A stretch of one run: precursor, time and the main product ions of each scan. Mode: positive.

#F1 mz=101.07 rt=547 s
101.0713   100
101.0349   69
101.1076   46
101.0792   13

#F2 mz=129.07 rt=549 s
112.0953   100
111.0918   11
111.0807   5

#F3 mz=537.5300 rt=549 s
282.2787   100
281.2946   23
299.3049   13

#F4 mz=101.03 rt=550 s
101.0714   100
101.0349   88
101.1077   38
101.0793   13

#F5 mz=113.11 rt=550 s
113.1074   100
113.0904   70
113.0712   48
113.0598   10
113.0838   10

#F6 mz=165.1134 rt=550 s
165.1135   100
124.0870   70
148.0867   37
122.0714   19
123.0666   13
123.0919   13
111.0920   12
107.0607   12
125.0949   10
138.1025   8
109.0762   8
137.0597   6
137.0960   5
124.0509   5
119.0856   4
111.0795   4
110.0719   4
136.0866   4

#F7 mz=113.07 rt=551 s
113.0712   100
100.9560   4

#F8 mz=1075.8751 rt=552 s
229.0010   100
601.4858   42
214.9860   30
247.0116   28
197.0117   26
213.0061   26
171.0136   25
282.2789   24
769.6728   22
267.0892   22
281.1056   21
283.2821   19
325.0764   17
254.9981   16
299.3057   14
232.9955   9
493.2632   8
240.9837   8
433.2959   8
239.1125   7
254.9615   7
339.0928   6

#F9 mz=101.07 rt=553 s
101.0713   100
101.0349   72
101.1076   43
101.0792   14

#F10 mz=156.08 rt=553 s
110.0715   100
139.0739   37
114.0665   19
156.0793   11
139.1226   5

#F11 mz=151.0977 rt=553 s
151.0976   100
111.0793   69
110.0715   49
124.0869   13
134.0712   10
109.0763   8
107.0857   6

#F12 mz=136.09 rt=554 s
136.0868   100
109.0762   31
119.0604   6
109.0107   2
107.0613   1

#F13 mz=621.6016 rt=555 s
282.2783   100
211.0937   68
299.3055   30
281.2938   29

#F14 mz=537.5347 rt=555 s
282.2785   100
281.2945   22
299.3050   14

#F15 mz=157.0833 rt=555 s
115.9642   100
157.0842   33
133.9745   12
111.0919   6
113.9639   4

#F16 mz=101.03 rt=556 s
101.0713   100
101.0349   90
101.1076   36
101.0792   13

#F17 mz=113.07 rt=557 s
113.0713   100
111.0916   4

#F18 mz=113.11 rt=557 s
113.1074   100
113.0904   74
113.0713   48
113.0837   14
113.0598   9

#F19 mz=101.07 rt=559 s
101.0713   100
101.0349   62
101.1077   36
101.0792   14

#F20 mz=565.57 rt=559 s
310.3097   100
282.2785   88
309.3258   22
281.2948   21
299.3051   12
327.3354   10

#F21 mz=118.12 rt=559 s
118.1228   100
100.1125   36

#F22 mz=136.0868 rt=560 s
136.0868   100
109.0762   33
119.0606   6
107.0605   1

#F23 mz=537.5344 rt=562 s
282.2787   100
281.2946   22
299.3050   13

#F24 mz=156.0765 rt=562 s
110.0715   100
139.0739   31
114.0663   19
156.0776   4

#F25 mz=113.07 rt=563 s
113.0712   100
111.0923   3

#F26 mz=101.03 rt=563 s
101.0713   100
101.0349   74
101.1076   29

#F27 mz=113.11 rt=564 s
113.1074   100
105.0194   2

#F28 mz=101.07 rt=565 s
101.0713   100
101.0349   62
101.1077   38

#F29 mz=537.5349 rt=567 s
282.2786   100
281.2945   22
299.3051   14

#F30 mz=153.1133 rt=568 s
112.0871   100
153.1134   54
136.0868   28
111.0919   17
110.0715   11

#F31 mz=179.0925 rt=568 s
137.0821   100
179.0925   22
162.1019   6
138.1025   6
110.0716   5
120.0555   4
161.0821   4

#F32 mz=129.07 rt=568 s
112.0953   100
111.0920   9
101.0712   6
111.0806   4

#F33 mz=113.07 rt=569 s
113.1075   100
113.0904   81
113.0713   49
113.0836   15
113.0596   9

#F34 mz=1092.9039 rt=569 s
601.4842   100
229.0010   89
769.6733   66
213.0058   33
171.0137   30
214.9858   28
281.1051   26
267.0893   23
247.0117   22
435.2776   21
297.1000   20
254.9622   20
325.0758   20
232.9962   19
433.2980   11
283.0843   11
254.9984   11
197.0113   11
339.0920   10
493.2665   9
239.1122   7
475.4001   7

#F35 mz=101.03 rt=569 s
101.0713   100
101.0349   85
101.1077   34
101.0792   13

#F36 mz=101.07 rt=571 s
101.0713   100
101.0349   67
101.1077   39

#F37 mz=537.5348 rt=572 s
282.2787   100
281.2947   22
299.3052   14

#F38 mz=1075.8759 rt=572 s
229.0010   100
601.4868   56
247.0122   34
213.0063   34
281.1057   32
769.6718   31
214.9853   28
171.0137   25
197.0117   19
267.0886   19
283.0849   18
325.0767   18
232.9960   16
254.9621   14
297.0996   14
198.9910   12
240.9827   6
433.2951   6
254.9978   6
339.0930   6
391.3029   5
435.2734   5

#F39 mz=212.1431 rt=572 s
212.1431   100
181.1009   28
120.0811   28

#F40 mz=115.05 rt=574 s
115.0503   100
115.0949   87
115.1232   31
115.0869   30
115.0756   25

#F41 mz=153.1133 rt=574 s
112.0872   100
153.1133   49
136.0869   28
111.0919   18
110.0716   10
111.0800   6
112.0358   5

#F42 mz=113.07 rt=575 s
113.1074   100
113.0904   92
113.0713   60
113.0838   12
113.0596   12

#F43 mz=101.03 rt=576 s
101.0714   100
101.0349   73
101.1077   29
101.0792   13

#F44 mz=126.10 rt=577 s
126.1026   100
109.0763   47
111.0794   2

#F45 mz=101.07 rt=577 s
101.0713   100
101.0349   71
101.1077   33
101.0792   17

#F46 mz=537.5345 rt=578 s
282.2787   100
281.2945   23
299.3051   13

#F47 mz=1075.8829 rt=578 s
229.0011   100
602.4870   47
214.9857   33
171.0138   32
213.0061   32
247.0116   30
770.6760   27
601.4848   26
281.1056   24
230.0023   23
267.0892   20
197.0112   19
254.9617   15
325.0776   14
297.1003   13
299.0782   8
239.1122   7
326.0781   7
232.9958   7
254.9980   7
300.0794   7
240.9829   6

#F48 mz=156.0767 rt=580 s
110.0715   100
139.0740   34
114.0664   18
156.0793   5

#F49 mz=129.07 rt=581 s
112.0952   100
111.0918   7

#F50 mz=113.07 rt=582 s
113.1073   100
113.0903   67
113.0713   53
113.0835   14
113.0595   12

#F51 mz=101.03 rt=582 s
101.0713   100
101.0349   71
101.1077   28

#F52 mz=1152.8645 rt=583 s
147.1196   100
105.0733   31
117.0731   25
133.1038   22
891.5778   13
723.3946   13
653.3196   11
119.0885   7
1110.5784   7
1027.0199   7
175.1520   7
161.1360   7
954.6083   7
754.7834   6
755.5230   6
217.1960   6
103.8631   5

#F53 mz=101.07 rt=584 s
101.0714   100
101.0349   70
101.1077   33
101.0792   14

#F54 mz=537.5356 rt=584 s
282.2787   100
281.2946   24
299.3050   13

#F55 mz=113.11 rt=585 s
113.1074   100
111.0921   2

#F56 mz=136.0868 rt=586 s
136.0868   100
109.0763   31
119.0605   8
109.0106   1

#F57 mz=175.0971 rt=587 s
175.0979   100
134.0710   24
148.0868   19
135.0790   15
158.0708   5
121.0103   4

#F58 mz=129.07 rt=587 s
112.0953   100
111.0922   8
111.0807   6

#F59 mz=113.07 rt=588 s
113.0713   100
111.0917   3

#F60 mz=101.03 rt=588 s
101.0713   100
101.0349   72
101.1076   26
101.0792   14

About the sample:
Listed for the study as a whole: Homo sapiens, Felis catus
Instrument: qExactive
Preparation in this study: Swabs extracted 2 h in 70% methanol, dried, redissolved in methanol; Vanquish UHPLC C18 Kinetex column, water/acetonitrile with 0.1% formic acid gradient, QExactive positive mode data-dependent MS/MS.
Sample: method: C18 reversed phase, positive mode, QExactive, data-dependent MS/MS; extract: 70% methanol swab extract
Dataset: Fermentation Festival Samples GNPS
MassIVE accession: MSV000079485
